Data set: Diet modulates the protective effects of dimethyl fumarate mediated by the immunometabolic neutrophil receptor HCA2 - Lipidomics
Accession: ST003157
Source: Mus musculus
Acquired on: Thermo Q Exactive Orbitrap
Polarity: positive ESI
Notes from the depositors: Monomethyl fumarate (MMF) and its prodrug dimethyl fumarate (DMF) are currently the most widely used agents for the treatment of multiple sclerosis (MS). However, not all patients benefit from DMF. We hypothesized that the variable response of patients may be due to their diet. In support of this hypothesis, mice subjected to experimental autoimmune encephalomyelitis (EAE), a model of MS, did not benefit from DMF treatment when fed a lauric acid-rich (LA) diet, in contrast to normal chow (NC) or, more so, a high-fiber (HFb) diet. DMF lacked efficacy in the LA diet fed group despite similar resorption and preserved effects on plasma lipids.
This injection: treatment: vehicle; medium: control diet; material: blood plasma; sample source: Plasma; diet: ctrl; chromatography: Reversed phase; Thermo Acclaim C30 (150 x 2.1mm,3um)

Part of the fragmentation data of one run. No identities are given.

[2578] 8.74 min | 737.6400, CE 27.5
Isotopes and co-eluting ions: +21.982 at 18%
data = {86.0967: 4, 184.0740: 100}

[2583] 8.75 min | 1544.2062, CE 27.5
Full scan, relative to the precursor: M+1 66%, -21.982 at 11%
data = {146.9816: 7, 184.0739: 100, 577.5662: 13, 578.5682: 12, 621.4852: 6, 622.4888: 6, 701.5605: 8, 745.4769: 5, 1077.4808: 5, 1160.9479: 4}

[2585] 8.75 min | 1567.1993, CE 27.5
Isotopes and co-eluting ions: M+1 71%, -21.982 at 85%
data = {146.9815: 7, 184.0738: 100, 185.0773: 14, 577.5655: 13, 578.5711: 6, 621.4878: 6, 645.4918: 6, 646.4960: 3, 701.5598: 8, 702.5590: 5}

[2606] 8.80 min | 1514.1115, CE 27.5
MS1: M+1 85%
data = {125.0003: 3, 184.0739: 100}

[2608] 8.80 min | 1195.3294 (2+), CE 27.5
data = {313.2747: 4, 489.2378: 3, 599.5048: 7, 621.4872: 100, 622.4907: 27, 745.4803: 47, 746.4830: 15, 804.5531: 39, 805.5568: 14}

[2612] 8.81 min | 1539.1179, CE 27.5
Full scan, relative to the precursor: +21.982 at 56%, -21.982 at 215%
data = {125.0003: 4, 146.9820: 5, 184.0739: 100, 185.0780: 5}

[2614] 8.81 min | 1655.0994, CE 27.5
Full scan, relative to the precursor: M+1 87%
data = {184.0738: 100, 336.4151: 5, 363.3049: 5, 621.4866: 16, 622.4960: 11, 745.4821: 6, 778.7375: 7, 804.5496: 6, 1043.5864: 7, 1056.8407: 8}

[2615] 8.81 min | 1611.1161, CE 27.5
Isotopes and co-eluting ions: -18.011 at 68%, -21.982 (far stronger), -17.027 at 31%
data = {146.9831: 47, 184.0745: 47, 621.4879: 100, 622.4951: 48, 645.4892: 26, 646.4971: 30, 697.3689: 23, 842.6539: 25, 846.5818: 23, 1260.3816: 31}

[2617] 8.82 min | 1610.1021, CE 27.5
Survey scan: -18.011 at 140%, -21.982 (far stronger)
data = {184.0736: 88, 287.5594: 21, 293.5017: 20, 498.0074: 19, 527.4467: 21, 621.4894: 76, 645.4881: 100, 745.4883: 29, 769.4893: 37, 804.5559: 26}

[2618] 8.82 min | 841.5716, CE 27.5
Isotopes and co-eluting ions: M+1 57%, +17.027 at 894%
data = {68.0302: 22, 91.9489: 100, 91.9552: 61, 184.0747: 34, 345.3024: 33, 392.6747: 29, 448.0205: 37, 779.2636: 39}

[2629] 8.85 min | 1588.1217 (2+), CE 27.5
data = {621.4873: 97, 622.4908: 100, 623.4938: 41, 745.4807: 50, 746.4835: 61, 747.4854: 25, 782.5690: 27, 804.5535: 52, 805.5573: 64, 806.5651: 62}

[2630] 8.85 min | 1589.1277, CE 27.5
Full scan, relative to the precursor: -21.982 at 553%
data = {146.9822: 4, 184.0740: 100, 185.0775: 4, 621.4868: 6, 622.4898: 10, 623.4940: 4}

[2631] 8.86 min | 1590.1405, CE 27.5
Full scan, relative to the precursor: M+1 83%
data = {125.0002: 3, 184.0740: 100}

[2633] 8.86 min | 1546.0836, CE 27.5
data = {125.0002: 3, 184.0740: 100, 185.0774: 5}

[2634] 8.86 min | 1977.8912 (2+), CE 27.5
data = {313.2740: 3, 599.5042: 8, 621.4876: 100, 622.4915: 27, 745.4803: 63, 746.4852: 20, 804.5544: 86, 805.5573: 28, 1586.1158: 5, 1587.1340: 3}

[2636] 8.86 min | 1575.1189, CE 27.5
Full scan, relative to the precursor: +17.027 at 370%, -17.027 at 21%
data = {146.9821: 8, 184.0739: 100, 198.0892: 4, 526.3325: 5, 599.5060: 5, 621.4880: 36, 622.4948: 6, 745.4817: 17, 782.5782: 5, 804.5532: 13}

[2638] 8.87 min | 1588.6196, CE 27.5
data = {146.9823: 8, 184.0740: 100, 621.4874: 18, 622.4910: 20, 623.4932: 8, 745.4811: 7, 746.4838: 7, 804.5538: 4, 805.5601: 5, 806.5635: 4}

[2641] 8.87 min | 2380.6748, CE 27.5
data = {184.0738: 57, 198.0901: 10, 621.4877: 100, 622.4908: 14, 645.4843: 7, 745.4811: 34, 746.4748: 9, 804.5521: 41, 805.5574: 9, 2369.6873: 10}

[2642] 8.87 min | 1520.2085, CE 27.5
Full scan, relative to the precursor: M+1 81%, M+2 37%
data = {184.0739: 100, 507.6425: 4, 507.8530: 3, 725.9012: 3}

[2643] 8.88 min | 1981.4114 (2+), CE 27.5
data = {621.4870: 100, 622.4910: 74, 623.4963: 24, 745.4825: 62, 746.4841: 32, 782.5753: 44, 783.5732: 25, 804.5527: 80, 805.5582: 65, 806.5684: 28}

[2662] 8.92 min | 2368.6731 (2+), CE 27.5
data = {489.2396: 3, 599.5046: 8, 621.4874: 97, 622.4922: 20, 745.4800: 68, 746.4847: 16, 796.5872: 5, 804.5538: 100, 805.5569: 25, 1586.1208: 7}

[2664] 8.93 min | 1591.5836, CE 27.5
data = {125.0002: 3, 184.0739: 100, 185.0773: 6}

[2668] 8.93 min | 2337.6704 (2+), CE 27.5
data = {621.4852: 100, 745.4837: 56, 782.5698: 60, 804.5579: 95, 891.3240: 22, 950.6801: 25, 1281.9233: 26, 1969.8342: 29, 2403.5457: 28, 3334.9070: 31}

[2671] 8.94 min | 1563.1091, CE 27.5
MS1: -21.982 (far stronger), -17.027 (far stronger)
data = {124.9996: 4, 184.0739: 100, 621.4897: 4, 622.4940: 3, 782.5701: 4}

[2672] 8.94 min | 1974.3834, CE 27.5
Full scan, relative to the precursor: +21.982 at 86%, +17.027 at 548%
data = {146.9816: 7, 184.0739: 100, 526.3319: 9, 621.4896: 17, 622.4933: 6, 647.5034: 6, 745.4789: 7, 801.5562: 6, 1622.1655: 6, 1671.9108: 7}

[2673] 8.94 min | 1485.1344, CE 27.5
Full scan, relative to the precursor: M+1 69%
data = {184.0740: 100, 315.2343: 6, 421.6999: 6, 504.1202: 8}

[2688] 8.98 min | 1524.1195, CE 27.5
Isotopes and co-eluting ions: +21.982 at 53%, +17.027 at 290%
data = {125.0003: 3, 184.0739: 100}

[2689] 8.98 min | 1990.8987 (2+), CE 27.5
data = {621.4869: 100, 622.4909: 27, 647.5031: 31, 648.5065: 10, 745.4806: 59, 746.4843: 19, 771.4941: 15, 804.5546: 88, 805.5579: 27, 830.5696: 24}

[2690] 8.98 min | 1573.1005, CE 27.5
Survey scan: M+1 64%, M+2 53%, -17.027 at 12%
data = {184.0739: 100, 185.0766: 5, 647.5051: 7, 648.5046: 6}

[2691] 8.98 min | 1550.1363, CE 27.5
data = {124.9996: 3, 184.0739: 100}

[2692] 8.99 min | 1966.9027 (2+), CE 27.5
data = {597.4871: 19, 621.4882: 100, 622.4909: 38, 721.4814: 16, 745.4814: 59, 746.4857: 30, 780.5521: 23, 782.5730: 14, 804.5544: 82, 805.5570: 42}

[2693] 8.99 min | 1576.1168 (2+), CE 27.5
data = {597.4852: 20, 621.4881: 100, 622.4909: 32, 647.5063: 17, 745.4796: 58, 746.4832: 29, 780.5546: 16, 782.5687: 28, 804.5511: 62, 805.5549: 32}

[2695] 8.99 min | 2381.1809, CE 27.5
data = {184.0737: 83, 198.0895: 13, 621.4864: 100, 622.4916: 24, 647.5034: 27, 745.4845: 42, 746.4813: 12, 771.4937: 14, 804.5563: 41, 830.5719: 14}

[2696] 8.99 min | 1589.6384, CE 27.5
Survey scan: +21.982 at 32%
data = {146.9821: 3, 184.0739: 100}

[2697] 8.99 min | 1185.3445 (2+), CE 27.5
data = {184.0735: 100, 507.6756: 28, 597.4878: 49, 621.4888: 66, 622.4937: 52, 623.4952: 36, 647.5089: 37, 721.4856: 37, 781.5568: 39, 805.5584: 31}

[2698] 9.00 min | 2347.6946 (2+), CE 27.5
data = {597.4850: 61, 621.4868: 99, 622.4915: 58, 721.4806: 47, 745.4792: 59, 780.5562: 89, 781.5544: 64, 782.5722: 63, 804.5502: 100, 805.5607: 62}

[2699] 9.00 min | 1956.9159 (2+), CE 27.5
data = {597.4865: 49, 621.4879: 77, 622.4930: 46, 745.4865: 54, 758.5736: 38, 780.5496: 56, 781.5593: 44, 782.5708: 100, 804.5535: 59, 830.5737: 38}

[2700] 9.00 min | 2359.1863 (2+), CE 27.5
data = {597.4889: 41, 621.4879: 80, 622.4898: 39, 647.5040: 46, 721.4787: 46, 745.4819: 58, 780.5549: 76, 804.5540: 100, 805.5576: 55, 830.5703: 49}

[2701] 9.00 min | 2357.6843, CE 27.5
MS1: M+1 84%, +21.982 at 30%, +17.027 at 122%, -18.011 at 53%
data = {184.0740: 57, 198.0894: 17, 597.4855: 31, 621.4875: 100, 622.4910: 25, 647.5046: 29, 721.4785: 20, 745.4797: 43, 780.5498: 25, 804.5548: 39}

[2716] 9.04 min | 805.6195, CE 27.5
data = {86.0967: 10, 146.9822: 12, 184.0740: 100, 622.4915: 13}

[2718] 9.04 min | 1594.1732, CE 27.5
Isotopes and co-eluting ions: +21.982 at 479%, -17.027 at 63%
data = {124.9997: 4, 184.0739: 100, 185.0778: 11}

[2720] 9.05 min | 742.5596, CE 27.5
data = {91.9492: 3, 184.0740: 100}

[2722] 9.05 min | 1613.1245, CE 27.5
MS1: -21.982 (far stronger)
data = {147.6583: 41, 156.1298: 49, 171.6752: 50, 175.2669: 50, 184.0735: 86, 229.0300: 52, 261.0165: 72, 399.1305: 94, 501.9471: 89, 1578.7603: 100}

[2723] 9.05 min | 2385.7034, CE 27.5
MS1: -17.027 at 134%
data = {184.0752: 71, 227.2221: 60, 239.8280: 61, 425.8569: 86, 460.0378: 72, 1020.2948: 100}

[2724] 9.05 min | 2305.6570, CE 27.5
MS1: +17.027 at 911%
data = {184.0739: 100, 185.0770: 10, 198.0895: 14, 478.3304: 10, 502.3322: 12, 575.5045: 11, 597.4895: 29, 721.4772: 12, 758.5729: 9, 780.5557: 21}

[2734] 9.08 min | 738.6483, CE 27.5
data = {86.0967: 4, 91.9485: 7, 91.9551: 4, 184.0740: 100}

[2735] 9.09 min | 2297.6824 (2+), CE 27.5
data = {575.5055: 12, 597.4872: 64, 598.4908: 26, 721.4802: 57, 722.4833: 25, 780.5538: 100, 781.5570: 48, 782.5587: 11, 1538.1206: 8, 1539.1204: 8}

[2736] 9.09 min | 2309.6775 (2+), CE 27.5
data = {575.5060: 16, 597.4876: 54, 598.4909: 20, 621.4895: 11, 721.4800: 51, 722.4865: 21, 780.5533: 100, 781.5580: 41, 782.5620: 10, 804.5534: 14}

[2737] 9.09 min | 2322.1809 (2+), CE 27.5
data = {575.5070: 11, 597.4880: 64, 598.4911: 21, 647.5073: 15, 721.4807: 59, 722.4850: 18, 771.4990: 11, 780.5543: 100, 781.5587: 37, 830.5757: 17}

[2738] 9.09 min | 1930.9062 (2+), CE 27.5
data = {575.5038: 19, 597.4879: 67, 598.4889: 25, 621.4892: 12, 721.4812: 51, 722.4825: 21, 780.5536: 100, 781.5573: 44, 804.5598: 13, 806.5671: 10}

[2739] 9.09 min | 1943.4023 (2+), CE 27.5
data = {575.5079: 14, 597.4880: 70, 598.4889: 25, 647.5019: 26, 721.4818: 53, 722.4856: 28, 771.4980: 13, 780.5532: 100, 781.5576: 43, 830.5745: 21}

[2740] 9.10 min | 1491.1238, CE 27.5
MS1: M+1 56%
data = {184.0739: 100, 185.0776: 6}

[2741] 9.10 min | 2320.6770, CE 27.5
data = {184.0739: 100, 198.0899: 27, 302.0671: 10, 502.3366: 11, 597.4847: 74, 621.4885: 24, 721.4792: 46, 780.5526: 57, 1102.8209: 13, 1916.0607: 15}

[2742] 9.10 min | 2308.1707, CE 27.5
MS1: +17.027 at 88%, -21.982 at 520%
data = {184.0740: 100, 198.0895: 20, 502.3299: 12, 575.5095: 12, 597.4874: 61, 598.4902: 8, 621.4921: 16, 721.4828: 36, 780.5538: 56, 1996.5681: 8}

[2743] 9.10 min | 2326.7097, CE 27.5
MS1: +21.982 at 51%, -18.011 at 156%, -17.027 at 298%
data = {184.0739: 100, 185.0769: 9, 597.4921: 3, 758.5743: 5, 759.5763: 4}

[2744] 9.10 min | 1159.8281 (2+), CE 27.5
data = {507.7042: 6, 553.9657: 4, 575.5024: 23, 576.5088: 8, 597.4876: 100, 598.4914: 23, 721.4819: 57, 722.4813: 21, 780.5551: 73, 781.5596: 23}

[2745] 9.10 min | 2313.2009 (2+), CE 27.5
data = {597.4906: 46, 598.4922: 23, 721.4880: 24, 722.4851: 28, 758.5760: 63, 759.5827: 33, 780.5541: 100, 781.5645: 74, 782.5602: 22, 2652.6892: 21}

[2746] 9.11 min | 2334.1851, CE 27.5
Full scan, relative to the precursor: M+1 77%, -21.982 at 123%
data = {184.0737: 85, 597.4844: 100, 598.4938: 40, 611.6675: 23, 627.1100: 27, 721.4803: 35, 780.5585: 49, 822.6307: 27, 1260.1302: 24, 1472.4592: 27}

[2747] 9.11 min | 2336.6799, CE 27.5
data = {184.0737: 100, 198.0902: 11, 256.7125: 10, 295.2758: 9, 597.4887: 30, 721.4984: 12, 722.4822: 16, 780.5566: 24, 1984.2659: 16, 2178.5122: 16}

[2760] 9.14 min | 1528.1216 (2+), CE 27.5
data = {478.3285: 20, 502.3304: 53, 575.5052: 24, 597.4876: 74, 598.4916: 31, 721.4805: 56, 722.4823: 26, 758.5715: 41, 780.5530: 100, 781.5560: 47}
